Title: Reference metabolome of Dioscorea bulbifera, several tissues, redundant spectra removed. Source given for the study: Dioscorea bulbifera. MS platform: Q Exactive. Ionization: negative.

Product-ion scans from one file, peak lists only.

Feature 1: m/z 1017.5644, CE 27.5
++++, > 50 % | 327.218
+++, 20–50 % | 309.207 / 397.135
++, 5–20 % | 71.013 / 171.102 / 197.118 / 211.133 / 291.197 / 415.146 / 707.348

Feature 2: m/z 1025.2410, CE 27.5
++++, > 50 % | 167.034 / 371.098
+++, 20–50 % | 123.044 / 191.034
++, 5–20 % | 209.045 / 271.025 / 300.027 / 301.035 / 609.146
+, ≤ 5 % | 125.023

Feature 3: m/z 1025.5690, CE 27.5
++++, > 50 % | 277.217 / 289.181 / 307.191 / 397.135
+++, 20–50 % | 71.013 / 89.023 / 101.023 / 415.145
++, 5–20 % | 113.023 / 209.118

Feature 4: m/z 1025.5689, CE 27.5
++++, > 50 % | 277.217 / 289.181 / 307.191 / 397.135
+++, 20–50 % | 71.012 / 89.023 / 101.023 / 415.145
++, 5–20 % | 209.118 / 245.190

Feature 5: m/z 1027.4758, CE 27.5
++++, > 50 % | 941.474
+++, 20–50 % | 71.013 / 85.028 / 89.023 / 101.023 / 125.023 / 753.406 / 795.417 / 881.454 / 923.464

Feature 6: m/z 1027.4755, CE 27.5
++++, > 50 % | 941.475
+++, 20–50 % | 71.013 / 85.028 / 89.023 / 101.023 / 753.407 / 795.417 / 881.454 / 923.464 / 942.477

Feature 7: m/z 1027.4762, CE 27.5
++++, > 50 % | 941.475
+++, 20–50 % | 71.013 / 85.028 / 89.023 / 101.023 / 125.023 / 795.418 / 881.455 / 923.465 / 942.478

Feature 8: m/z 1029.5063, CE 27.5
++++, > 50 % | 289.072
+++, 20–50 % | 109.028 / 125.023 / 137.023 / 1011.496
++, 5–20 % | 123.044 / 151.039 / 203.071 / 205.050 / 245.082

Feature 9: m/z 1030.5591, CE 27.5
++++, > 50 % | 116.928
+++, 20–50 % | 121.028 / 125.024 / 210.944 / 293.212 / 995.497

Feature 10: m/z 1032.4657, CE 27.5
++++, > 50 % | 925.480
+++, 20–50 % | 101.023 / 865.460 / 883.469 / 926.483
++, 5–20 % | 85.028 / 89.023 / 113.023 / 125.023 / 779.421

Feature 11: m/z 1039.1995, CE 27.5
++++, > 50 % | 284.033 / 285.040 / 489.104
+++, 20–50 % | 255.030 / 300.027 / 505.099
++, 5–20 % | 227.034 / 229.050 / 271.025 / 490.108

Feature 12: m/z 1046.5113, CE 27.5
++++, > 50 % | 306.077
+++, 20–50 % | 128.034 / 143.045 / 272.089
++, 5–20 % | 74.023 / 99.055 / 160.007 / 179.046 / 210.088 / 254.078

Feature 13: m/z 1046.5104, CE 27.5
++++, > 50 % | 306.077
+++, 20–50 % | 128.034 / 143.045
++, 5–20 % | 74.023 / 99.055 / 160.007 / 179.046 / 210.088 / 254.078 / 272.089

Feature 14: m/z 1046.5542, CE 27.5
++++, > 50 % | 125.023 / 289.072 / 1011.495
+++, 20–50 % | 109.028 / 116.927 / 121.029 / 137.023 / 165.017 / 277.218 / 303.053

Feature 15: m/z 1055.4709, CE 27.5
++++, > 50 % | 925.480
+++, 20–50 % | 85.028 / 89.023 / 101.023 / 737.411 / 779.422 / 865.459 / 883.470 / 907.469 / 926.484

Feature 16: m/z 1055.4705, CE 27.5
++++, > 50 % | 925.480
+++, 20–50 % | 85.028 / 89.023 / 101.023 / 737.412 / 779.422 / 865.458 / 883.470 / 907.470 / 926.484

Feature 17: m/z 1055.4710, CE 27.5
++++, > 50 % | 925.480 / 967.491
+++, 20–50 % | 85.028 / 89.023 / 101.023 / 125.023 / 163.060 / 779.422 / 821.433 / 907.469

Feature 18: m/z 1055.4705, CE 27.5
++++, > 50 % | 925.480
+++, 20–50 % | 89.023 / 101.023 / 779.422 / 865.458 / 907.468 / 926.484
++, 5–20 % | 85.028 / 737.412 / 883.471

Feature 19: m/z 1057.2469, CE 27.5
++++, > 50 % | 300.027 / 463.088
+++, 20–50 % | 271.025 / 301.035
++, 5–20 % | 151.003 / 243.030 / 255.030 / 464.091
+, ≤ 5 % | 284.033 / 593.152

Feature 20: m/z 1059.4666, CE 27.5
++++, > 50 % | 925.480
+++, 20–50 % | 88.987 / 865.459 / 883.469 / 926.485
++, 5–20 % | 85.028 / 89.023 / 101.023 / 125.023 / 779.422

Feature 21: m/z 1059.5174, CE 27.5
++++, > 50 % | 283.134 / 885.465
+++, 20–50 % | 191.055 / 301.144 / 327.160 / 841.472 / 867.455 / 1059.514
++, 5–20 % | 93.033 / 309.149

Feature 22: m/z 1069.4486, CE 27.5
++++, > 50 % | 96.959 / 939.460
+++, 20–50 % | 85.028 / 101.023 / 116.927 / 125.023 / 751.392 / 793.402 / 879.439 / 897.449

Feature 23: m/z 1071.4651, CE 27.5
++++, > 50 % | 941.475
+++, 20–50 % | 85.028 / 101.023 / 131.070 / 795.417 / 881.454 / 899.465 / 923.464 / 942.478
++, 5–20 % | 125.023

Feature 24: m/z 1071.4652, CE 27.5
++++, > 50 % | 941.475
+++, 20–50 % | 101.023 / 753.406 / 795.417 / 881.453 / 899.464 / 923.464 / 942.478
++, 5–20 % | 85.028 / 89.023

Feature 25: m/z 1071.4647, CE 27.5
++++, > 50 % | 941.474
+++, 20–50 % | 85.028 / 89.023 / 101.023 / 753.406 / 795.417 / 881.454 / 899.464 / 923.464 / 942.478

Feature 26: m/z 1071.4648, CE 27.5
++++, > 50 % | 941.475
+++, 20–50 % | 85.028 / 89.023 / 101.023 / 753.407 / 795.417 / 881.454 / 899.464 / 923.465 / 942.478

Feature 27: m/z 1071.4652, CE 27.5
++++, > 50 % | 941.475
+++, 20–50 % | 85.028 / 89.023 / 101.023 / 125.023 / 795.418 / 881.455 / 899.464 / 923.463
++, 5–20 % | 942.478

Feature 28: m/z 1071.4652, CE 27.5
++++, > 50 % | 941.475
+++, 20–50 % | 795.417 / 881.454 / 899.465 / 923.464 / 942.478
++, 5–20 % | 85.028 / 101.023 / 163.060 / 753.406

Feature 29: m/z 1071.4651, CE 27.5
++++, > 50 % | 941.475
+++, 20–50 % | 85.028 / 89.023 / 101.023 / 753.407 / 795.417 / 881.455 / 899.466 / 923.464 / 942.479

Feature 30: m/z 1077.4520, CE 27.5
++++, > 50 % | 907.470 / 947.462
+++, 20–50 % | 85.028 / 113.023 / 779.422
++, 5–20 % | 87.008 / 227.053 / 905.450 / 929.453 / 948.461
